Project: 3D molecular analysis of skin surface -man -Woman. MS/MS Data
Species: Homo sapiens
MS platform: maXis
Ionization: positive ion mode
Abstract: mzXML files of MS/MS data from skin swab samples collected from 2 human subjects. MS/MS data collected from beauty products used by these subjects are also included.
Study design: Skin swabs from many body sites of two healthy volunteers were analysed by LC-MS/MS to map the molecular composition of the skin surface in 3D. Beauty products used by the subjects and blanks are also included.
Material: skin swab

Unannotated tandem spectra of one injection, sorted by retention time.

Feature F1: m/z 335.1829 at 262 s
[137.055,40] [164.946,33] [167.036,46] [179.852,4] [225.104,33] [236.047,23] [237.082,28] [289.972,8] [318.174,30] [318.210,28] [333.206,40] [335.187,100]

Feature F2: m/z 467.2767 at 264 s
[97.066,41] [140.993,52] [185.086,34] [215.880,76] [239.103,86] [254.142,80] [281.130,37] [309.143,100] [309.168,54] [329.163,58] [337.101,44] [347.281,54] [351.171,68] [355.249,41] [380.048,38] [385.124,63] [386.230,63] [391.214,37] [405.226,56] [406.228,77] [409.206,45] [447.112,56] [450.058,46] [451.174,28] [465.272,34] [465.307,59] [465.357,42]

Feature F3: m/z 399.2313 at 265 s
[123.077,83] [213.007,23] [258.760,44] [277.007,77] [281.137,83] [304.166,73] [306.995,94] [311.995,100] [324.966,56] [329.145,88] [333.206,56] [338.008,92] [356.899,83] [358.437,44] [365.686,29] [379.276,77] [386.090,94] [396.289,65] [397.194,85] [397.269,67]

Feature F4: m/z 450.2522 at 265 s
[103.061,6] [125.099,32] [198.144,52] [214.086,53] [224.913,47] [229.096,31] [232.131,63] [267.148,35] [291.190,65] [297.263,54] [311.229,38] [318.134,24] [329.062,30] [331.196,67] [350.691,15] [353.222,23] [359.258,52] [362.932,15] [364.218,47] [365.146,24] [377.205,48] [394.216,37] [402.946,57] [407.256,34] [421.105,26] [430.287,29] [431.254,51] [447.225,43] [447.280,100] [448.249,37]

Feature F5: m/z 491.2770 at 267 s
[96.045,12] [133.067,19] [134.827,13] [155.068,10] [209.071,11] [226.896,14] [229.096,16] [236.108,13] [236.928,15] [244.152,12] [250.068,11] [252.140,15] [254.287,10] [274.122,16] [288.915,13] [291.098,15] [294.121,16] [303.139,10] [325.146,12] [326.146,16] [327.137,13] [327.897,18] [333.160,18] [351.253,11] [377.220,12] [393.043,12] [448.877,12] [471.124,16] [475.124,14] [475.346,16] [475.719,14] [489.204,23] [489.251,28] [489.360,15] [491.283,100]

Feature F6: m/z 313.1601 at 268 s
[105.034,23] [137.064,32] [170.114,32] [212.090,24] [212.198,93] [213.213,28] [222.071,16] [225.253,39] [239.811,10] [260.868,28] [311.141,23] [311.215,14] [313.164,100]

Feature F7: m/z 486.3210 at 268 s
[103.052,22] [137.977,21] [146.033,23] [149.101,26] [225.074,23] [233.148,9] [271.142,29] [285.979,30] [310.127,20] [325.149,100] [326.140,25] [350.947,17] [369.119,17] [375.101,16] [377.997,7] [413.157,23] [420.941,18] [427.233,19] [432.420,27] [445.136,29] [471.889,7] [483.241,7]

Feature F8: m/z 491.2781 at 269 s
[119.043,27] [155.971,29] [175.074,37] [177.097,40] [202.250,30] [219.053,29] [221.102,36] [245.145,24] [245.179,7] [249.156,37] [261.106,32] [277.100,24] [326.036,27] [327.144,9] [335.057,45] [337.108,20] [367.152,19] [386.136,32] [386.176,17] [417.986,20] [429.247,20] [434.865,22] [437.135,32] [439.293,14] [446.312,27] [467.046,32] [471.211,19] [474.255,28] [475.315,22] [476.223,11] [489.210,28] [489.266,30] [491.283,100]

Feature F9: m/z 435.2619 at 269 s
[98.926,5] [148.960,25] [149.055,33] [150.068,35] [206.143,46] [211.114,30] [231.128,10] [233.057,31] [246.146,41] [251.168,35] [269.104,45] [289.142,23] [293.013,32] [319.187,30] [327.069,31] [335.196,33] [350.126,5] [363.800,5] [365.138,27] [366.203,45] [371.237,22] [371.927,36] [391.001,35] [397.145,33] [401.030,40] [401.221,23] [417.238,28] [425.232,45] [432.221,35] [433.212,42] [433.252,35] [433.281,63] [435.265,100]

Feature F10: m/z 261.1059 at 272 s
[90.116,8] [107.961,5] [120.988,6] [127.037,6] [145.096,6] [146.907,7] [158.913,6] [176.967,6] [177.089,6] [181.055,7] [189.124,6] [190.004,5] [193.069,1] [203.035,8] [209.086,6] [213.105,7] [217.169,8] [233.072,3] [234.951,4] [245.132,5] [261.110,100]

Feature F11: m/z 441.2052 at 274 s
[113.986,14] [135.086,25] [161.035,16] [166.124,27] [170.096,15] [221.159,17] [269.198,10] [293.119,14] [296.084,22] [302.108,15] [364.108,10] [368.149,11] [385.198,23] [390.982,24] [400.257,20] [401.194,11] [404.201,17] [409.291,15] [409.319,7] [421.133,14] [439.180,15] [439.218,19] [441.211,100]

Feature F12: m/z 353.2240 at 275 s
[111.039,11] [156.892,12] [166.997,8] [194.138,9] [208.129,11] [217.853,16] [248.164,4] [249.175,9] [313.213,12] [322.116,11] [333.365,3] [335.221,12] [351.216,15] [353.229,100]

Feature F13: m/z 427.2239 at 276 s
[125.094,13] [146.028,6] [197.000,11] [209.990,17] [215.056,17] [238.079,23] [240.067,21] [243.154,17] [267.076,16] [323.869,16] [325.160,8] [326.094,19] [329.094,18] [355.200,14] [355.320,13] [367.675,19] [369.192,11] [373.218,6] [381.189,21] [393.240,16] [401.118,28] [407.240,8] [411.177,23] [411.351,17] [425.235,29] [425.280,39] [427.230,100]

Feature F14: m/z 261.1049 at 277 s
[129.838,71] [137.138,82] [170.797,61] [195.132,65] [199.086,94] [206.037,18] [207.133,96] [213.169,41] [218.991,80] [219.053,73] [219.091,73] [221.144,59] [222.905,47] [228.118,96] [241.144,100] [255.145,86] [259.051,47] [259.112,55] [259.173,65]

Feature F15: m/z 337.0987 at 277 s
[108.910,41] [121.940,39] [191.185,50] [204.082,100] [273.974,63] [277.132,76] [279.201,78] [295.091,91] [305.135,74] [335.178,78] [335.217,72]

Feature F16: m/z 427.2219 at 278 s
[151.164,5] [157.082,20] [205.042,10] [219.053,30] [227.121,35] [231.137,47] [269.012,34] [283.038,38] [296.803,5] [318.724,12] [329.232,31] [331.192,45] [335.068,35] [346.352,4] [365.156,32] [370.830,40] [384.195,35] [385.132,27] [389.228,17] [390.113,24] [392.250,29] [394.306,33] [397.387,37] [407.248,33] [416.234,39] [425.209,67] [425.239,100] [425.305,80]

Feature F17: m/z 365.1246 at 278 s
[101.064,83] [123.042,90] [130.995,87] [133.087,98] [153.072,73] [161.055,90] [167.072,100] [177.797,31] [228.169,62] [230.883,88] [238.958,44] [243.092,60] [246.074,98] [277.139,44] [287.948,83] [309.115,56] [311.043,46] [332.875,67] [335.174,60] [341.093,85] [349.089,29] [350.221,63] [361.310,44] [363.178,60] [363.223,88]

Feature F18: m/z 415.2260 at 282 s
[93.069,41] [143.106,43] [155.949,34] [164.065,38] [171.094,33] [179.089,46] [183.007,33] [191.061,40] [193.116,38] [207.136,47] [227.121,100] [235.167,60] [245.138,34] [264.814,21] [276.176,51] [288.824,5] [289.057,42] [293.197,44] [298.184,58] [298.211,18] [300.115,31] [306.179,42] [323.200,44] [327.162,33] [350.098,35] [354.229,27] [365.176,33] [371.191,35] [371.931,59] [395.240,53] [413.209,38] [413.266,44] [415.225,63]

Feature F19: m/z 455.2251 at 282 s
[194.058,22] [205.005,20] [211.102,6] [272.964,22] [312.090,24] [327.072,16] [331.123,20] [331.167,35] [335.925,31] [342.207,16] [347.941,29] [349.197,18] [360.301,18] [382.800,6] [382.850,3] [386.097,11] [401.174,16] [409.134,19] [438.167,22] [439.293,13] [441.159,24] [442.473,25] [451.694,10] [453.273,29] [455.226,100]

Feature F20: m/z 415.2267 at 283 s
[125.066,18] [125.097,19] [135.971,17] [143.075,13] [163.078,16] [191.072,20] [227.130,13] [228.130,15] [235.075,18] [244.071,17] [263.116,13] [278.898,6] [299.119,14] [309.171,17] [321.210,23] [330.193,2] [333.260,22] [335.152,11] [339.121,9] [339.227,15] [341.199,17] [369.004,22] [376.270,15] [377.270,7] [380.214,19] [383.263,5] [397.149,10] [397.218,13] [411.093,18] [413.189,17] [413.276,23] [415.229,100]

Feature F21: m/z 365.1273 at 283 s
[137.094,53] [167.072,47] [168.079,49] [168.999,72] [173.859,38] [200.113,50] [215.080,100] [234.847,71] [239.053,47] [251.124,46] [253.159,47] [267.161,49] [271.122,76] [273.164,62] [279.164,54] [286.117,56] [297.085,76] [304.774,51] [317.386,59] [320.269,62] [323.225,73] [323.282,46] [329.138,41] [345.732,63] [363.254,10]

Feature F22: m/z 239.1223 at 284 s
[76.904,17] [137.132,13] [142.018,12] [142.963,11] [156.158,12] [159.081,6] [169.025,13] [170.093,13] [181.090,12] [196.991,12] [197.019,11] [215.027,17] [220.065,9] [221.221,11] [226.767,15] [237.152,10] [239.124,100]

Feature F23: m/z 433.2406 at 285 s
[111.043,39] [125.095,30] [133.136,27] [167.072,28] [170.220,24] [171.094,25] [195.088,33] [199.137,24] [206.089,25] [218.109,26] [227.127,54] [241.138,21] [245.138,38] [251.089,31] [268.973,44] [269.012,13] [323.257,28] [348.941,19] [359.153,26] [364.108,31] [368.271,23] [368.397,17] [377.189,45] [387.158,28] [388.867,17] [389.260,22] [397.207,27] [398.216,57] [415.235,100] [416.246,31] [431.204,26] [431.299,20]

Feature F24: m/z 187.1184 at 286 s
[120.964,9] [136.829,3] [145.949,16] [163.126,18] [165.112,16] [185.048,24] [185.148,18] [187.119,100]

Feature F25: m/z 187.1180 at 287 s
[95.088,17] [97.045,10] [98.994,13] [127.039,13] [141.085,16] [159.840,9] [163.117,15] [163.943,14] [164.112,16] [170.054,14] [170.179,3] [176.084,9] [184.983,9] [185.048,4] [187.120,100]

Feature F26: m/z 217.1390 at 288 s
[97.096,24] [139.056,24] [153.049,37] [153.089,28] [177.090,83] [180.068,41] [188.131,44] [194.932,36] [199.126,100] [201.040,20] [213.062,15] [215.089,36] [217.142,38]

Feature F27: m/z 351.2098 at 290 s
[109.941,21] [120.907,16] [180.819,18] [203.778,3] [235.256,3] [291.067,20] [311.830,20] [327.137,15] [334.180,7] [349.153,14] [349.187,31] [349.696,7] [351.210,100]

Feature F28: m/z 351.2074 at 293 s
[128.073,49] [129.054,23] [159.099,27] [177.892,61] [264.151,47] [309.276,20] [313.146,7] [328.983,59] [332.664,52] [349.056,24] [349.200,100]

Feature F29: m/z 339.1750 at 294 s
[102.012,3] [112.954,8] [151.076,6] [193.116,4] [217.075,10] [222.125,13] [225.155,10] [236.065,10] [257.241,10] [267.887,5] [282.985,7] [285.724,10] [286.181,13] [286.302,2] [294.989,10] [297.150,10] [298.875,8] [321.135,9] [321.167,9] [321.731,3] [323.232,10] [335.921,8] [336.870,11] [337.104,100] [337.247,7]

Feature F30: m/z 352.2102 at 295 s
[121.076,51] [227.169,52] [278.058,51] [298.008,46] [305.132,42] [330.099,29] [336.188,25] [350.187,59] [352.215,100]
